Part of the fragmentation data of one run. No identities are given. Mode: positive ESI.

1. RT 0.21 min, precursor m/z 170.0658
68.9818 43
82.0142 8
84.9595 100
86.9926 48
88.9531 12
96.9892 9
102.9687 10
105.0026 26
110.0071 16
128.0191 22

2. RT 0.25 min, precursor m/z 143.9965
84.0810 5
84.9597 5
86.0961 3
87.0438 100
88.0470 5

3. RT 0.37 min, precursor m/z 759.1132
121.0643 32
122.0685 2
138.0914 15
540.0038 3
622.0281 100
623.0342 14

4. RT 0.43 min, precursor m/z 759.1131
121.0644 37
122.0683 4
138.0910 13
622.0291 100
623.0314 13
624.0335 3

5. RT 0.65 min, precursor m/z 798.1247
132.0810 5
142.0663 5
159.0926 9
160.0752 96
161.0768 13
177.1018 100
178.1058 13
622.0241 6
624.0311 2

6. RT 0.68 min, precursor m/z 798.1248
159.0913 8
160.0753 100
161.0788 11
177.1024 85
178.1030 10
622.0301 6

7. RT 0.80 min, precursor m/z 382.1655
84.9601 6
138.0219 5
156.0330 10
174.0440 7
184.0278 100
185.0313 6
202.0385 84
203.0405 5
220.0488 23
283.0969 14

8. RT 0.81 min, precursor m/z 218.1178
100.0760 9
119.0479 21
122.0567 92
128.0542 39
137.0592 100
138.0229 16
146.0648 32
156.0319 44
158.0581 13
174.0441 24

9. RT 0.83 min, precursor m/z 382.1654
84.9596 11
138.0211 7
156.0315 13
174.0431 6
184.0279 100
185.0317 9
202.0388 91
203.0428 8
220.0479 26
283.0955 15

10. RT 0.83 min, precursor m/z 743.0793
122.0574 13
622.0278 4
644.0099 100
645.0106 19

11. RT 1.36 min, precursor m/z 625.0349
393.9700 3
455.9869 2
475.9948 3
477.9900 5
540.0068 12
558.0187 4
622.0290 100
623.0316 17

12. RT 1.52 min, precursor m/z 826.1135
188.0700 30
189.0738 6
205.0961 14
206.0984 6
622.0302 100
623.0394 12
624.0330 5

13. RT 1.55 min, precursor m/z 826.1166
188.0714 39
189.0733 4
205.0968 15
206.0970 5
622.0287 100
623.0357 16

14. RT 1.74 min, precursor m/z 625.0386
393.9701 3
455.9880 2
475.9933 3
477.9886 4
540.0057 13
558.0162 4
622.0287 100
623.0312 17

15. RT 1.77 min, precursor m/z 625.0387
393.9719 3
455.9883 2
475.9934 2
477.9894 5
540.0073 12
558.0178 4
622.0291 100
623.0317 17

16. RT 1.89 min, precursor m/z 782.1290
144.0801 100
145.0861 10
161.1079 14
162.1103 3
622.0271 23
623.0419 4

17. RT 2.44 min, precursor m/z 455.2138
116.0708 11
122.0597 4
166.0497 3
195.0758 79
196.0787 8
223.0708 100
224.0740 13
232.1436 4
294.1430 7
322.1395 6

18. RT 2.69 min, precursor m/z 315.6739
70.0663 12
102.0926 6
103.0953 9
116.0702 7
153.0649 10
159.0595 8
171.1002 100
175.1183 19
255.1445 15
272.1716 19

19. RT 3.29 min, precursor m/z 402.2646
70.0641 4
86.0957 10
115.9563 5
120.0800 9
122.0633 4
129.1018 5
133.9687 7
171.1144 4
384.2541 4
402.2640 100

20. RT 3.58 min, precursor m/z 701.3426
86.0959 19
104.0527 21
159.0584 30
220.1326 36
245.1862 22
248.1274 14
267.1162 36
293.0949 100
294.0983 18
406.1796 28

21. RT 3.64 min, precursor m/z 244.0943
140.9588 7
145.0779 15
170.0708 27
172.0866 100
173.0902 10
198.0654 86
199.0694 11
200.0805 7
216.0757 36
244.0911 8

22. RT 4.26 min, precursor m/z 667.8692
70.0651 11
127.0493 5
169.1346 6
183.1489 9
197.1277 7
211.1455 8
214.1197 5
217.0825 6
229.1548 100
230.1581 14

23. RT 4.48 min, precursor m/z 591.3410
164.0695 5
175.0858 11
176.0915 5
261.1171 6
343.1654 20
344.1715 5
466.2347 5
532.0707 5
591.3436 100

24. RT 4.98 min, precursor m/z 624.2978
393.9715 2
455.9885 2
475.9954 3
477.9899 5
540.0076 11
558.0182 4
622.0293 100

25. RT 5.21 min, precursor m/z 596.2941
576.2932 5
578.2831 6
594.2812 63
596.2919 100

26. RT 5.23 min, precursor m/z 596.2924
209.0819 2
455.3029 2
560.2717 2
576.2787 2
577.2492 2
578.2894 10
579.2875 3
594.2820 12
594.3676 2
596.2924 100

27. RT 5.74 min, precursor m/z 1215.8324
435.2489 26
436.2488 7
819.5090 42
820.5101 43
821.5232 100
822.5267 40
823.5357 32
824.5441 10
825.5281 24
826.5278 13

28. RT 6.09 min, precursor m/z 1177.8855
339.2686 6
357.2792 100
358.2824 28
359.2855 4
375.2894 19
376.2928 5
767.5820 3
785.5924 16
786.5959 9
787.5999 2

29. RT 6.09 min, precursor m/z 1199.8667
413.2664 5
415.2821 100
416.2856 26
417.2888 4
433.2929 11
434.2962 3
807.5742 17
808.5778 9
809.5803 2

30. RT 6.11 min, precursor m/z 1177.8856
339.2686 7
357.2794 100
358.2826 29
359.2856 4
375.2896 19
376.2929 5
767.5820 3
785.5924 13
786.5961 7

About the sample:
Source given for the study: Acinonyx jubatus
Mass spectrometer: maXis
Method: C18 positive ESI maXis
Project: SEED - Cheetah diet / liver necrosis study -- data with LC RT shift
